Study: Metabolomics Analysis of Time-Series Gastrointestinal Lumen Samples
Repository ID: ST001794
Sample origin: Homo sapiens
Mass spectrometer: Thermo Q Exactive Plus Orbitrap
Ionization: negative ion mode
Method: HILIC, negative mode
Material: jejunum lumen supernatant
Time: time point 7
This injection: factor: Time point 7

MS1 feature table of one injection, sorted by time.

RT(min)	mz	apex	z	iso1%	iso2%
5.35	241.118	5.3e5	1	14	-
5.35	293.033	1.4e5	1	8	-
5.35	87.007	2.7e5	-	-	-
5.35	124.986	9.8e4	-	-	-
5.36	203.159	3.4e5	1	8	-
5.37	263.040	4.0e5	1	12	-
5.37	462.285	1.7e5	1	31	-
5.38	124.986	1.1e5	-	-	-
5.39	512.303	4.9e5	1	31	-
5.40	449.253	7.9e4	-	-	-
5.40	65.013	1.9e5	-	-	-
5.41	276.035	4.5e5	-	-	-
5.41	87.007	3.7e5	1	3	-
5.41	504.332	1.9e5	1	39	-
5.41	225.068	1.6e5	2	22	-
5.41	72.992	1.3e5	-	-	-
5.41	146.937	9.8e4	-	-	-
5.42	258.025	2.7e5	-	-	-
5.42	279.035	1.8e5	1	6	-
5.42	251.078	1.5e5	-	-	-
5.42	245.006	8.9e4	-	-	-
5.42	140.984	8.7e4	-	-	-
5.43	227.008	8.7e4	-	-	-
5.44	61.987	3.4e5	-	-	-
5.44	231.063	2.3e5	1	9	39
5.44	84.007	9.6e4	-	-	-
5.44	65.013	1.9e5	-	-	-
5.44	395.098	1.4e5	1	9	-
5.45	297.118	2.6e5	1	12	-
5.45	189.003	2.2e5	-	-	-
5.45	161.008	1.6e5	-	-	-
5.45	232.058	8.3e4	2	28	-
5.45	226.933	8.2e4	-	-	-
5.46	509.286	8.8e4	1	38	-
5.46	190.927	8.3e4	-	-	-
5.46	140.984	8.0e4	-	-	-
5.46	193.034	1.6e5	-	-	-
5.46	214.995	1.4e5	-	-	-
5.46	226.985	9.1e4	-	-	-
5.47	497.287	5.0e5	-	-	-
5.47	101.023	1.7e5	-	-	-
5.47	566.345	1.2e5	1	30	-
5.47	300.637	1.0e5	2	38	-
5.48	211.081	3.1e5	-	-	-
5.48	197.807	1.5e5	-	-	-
5.48	195.809	1.0e5	-	-	-
5.48	140.984	8.3e4	-	-	-
5.48	160.840	1.5e5	-	-	-
5.48	171.830	1.3e5	-	-	-
5.48	162.837	1.2e5	-	-	-
5.48	566.276	1.1e5	-	-	-
5.49	169.832	2.6e5	-	-	-
5.49	167.835	2.1e5	-	-	-
5.50	564.328	1.2e5	-	-	-
5.52	65.013	1.9e5	-	-	-
5.52	498.504	2.4e5	1	45	-
5.53	480.277	8.6e4	-	-	-
5.53	124.575	6.3e5	-	-	-
5.53	498.075	5.0e5	1	27	-
5.53	498.489	4.8e5	1	32	-
5.53	124.822	4.2e5	-	-	-
5.53	124.825	1.9e5	-	-	-
5.53	246.074	1.5e5	-	-	-
5.53	499.486	1.1e5	-	-	-
5.54	483.272	2.4e5	1	29	-
5.55	568.360	6.1e5	1	30	6
5.55	496.273	4.0e5	1	29	-
5.55	297.118	3.1e5	1	19	-
5.55	464.300	2.8e5	1	32	-
5.55	134.893	9.4e4	-	-	-
5.56	133.013	1.3e5	-	-	-
5.57	61.987	1.9e5	-	-	-
5.57	197.807	9.2e4	-	-	-
5.58	71.012	3.7e5	-	-	-
5.58	164.056	3.4e5	1	7	-
5.58	116.927	2.2e5	-	-	-
5.58	119.033	2.1e5	-	-	-
5.58	311.061	9.0e4	-	-	-
5.58	165.018	8.5e4	-	-	-
5.58	112.986	5.8e5	-	-	-
5.58	293.629	3.4e5	2	32	-
5.58	295.030	2.4e5	1	13	-
5.58	83.012	2.2e5	-	-	-
5.58	554.314	1.2e5	1	25	-
5.59	133.013	1.7e5	1	4	23
5.60	147.028	1.3e5	-	-	-
5.61	281.050	5.4e5	1	12	-
5.61	115.019	8.9e4	-	-	-
5.61	263.040	2.4e5	-	-	-
5.61	480.308	1.1e5	1	27	-
5.61	530.301	9.3e4	1	33	30
5.62	478.292	2.4e5	1	27	-
5.62	60.037	2.3e5	-	-	-
5.62	327.107	2.2e5	1	16	-
5.62	463.234	8.9e4	1	25	-
5.63	356.254	1.8e5	1	20	-
5.63	292.621	1.7e5	2	36	-
5.63	286.621	1.4e5	2	37	-
5.63	484.272	1.1e5	1	24	-
5.63	562.313	1.0e5	1	22	-
